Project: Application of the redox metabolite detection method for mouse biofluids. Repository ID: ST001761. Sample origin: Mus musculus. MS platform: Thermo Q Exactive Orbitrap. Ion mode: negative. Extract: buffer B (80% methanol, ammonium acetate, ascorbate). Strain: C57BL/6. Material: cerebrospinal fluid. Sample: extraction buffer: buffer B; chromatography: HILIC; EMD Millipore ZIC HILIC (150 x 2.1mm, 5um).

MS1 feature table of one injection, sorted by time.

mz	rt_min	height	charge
140.919	7.60	8.5e4	-
257.981	7.60	6.3e4	-
151.997	7.60	5.7e4	-
86.000	7.60	5.0e4	-
165.895	7.60	3.8e4	-
164.981	7.60	3.7e4	-
220.767	7.60	3.6e4	-
257.987	7.60	3.5e4	-
224.941	7.60	3.4e4	-
241.145	7.60	3.3e4	-
226.761	7.60	3.1e4	-
173.958	7.60	2.7e4	-
364.991	7.60	2.5e4	-
136.974	7.60	2.5e4	-
123.009	7.60	2.3e4	-
230.987	7.60	2.1e4	-
226.036	7.60	2.1e4	-
132.030	7.60	2.0e4	-
377.073	7.60	1.9e4	-
332.860	7.62	4.0e4	-
300.009	7.62	3.2e4	-
232.925	7.62	6.9e4	-
226.938	7.62	3.7e4	-
111.020	7.62	2.8e4	-
276.915	7.62	2.4e4	-
154.051	7.62	2.0e4	-
90.971	7.65	1.2e5	-
212.002	7.65	2.4e4	-
111.045	7.65	2.4e4	-
280.207	7.65	2.3e4	-
213.150	7.65	2.2e4	-
151.076	7.65	1.9e4	-
254.882	7.67	1.3e5	-
178.815	7.67	1.0e5	-
176.817	7.67	6.9e4	-
330.862	7.67	4.8e4	-
180.813	7.67	4.0e4	-
180.926	7.67	3.9e4	-
124.040	7.67	3.2e4	-
166.015	7.67	2.8e4	-
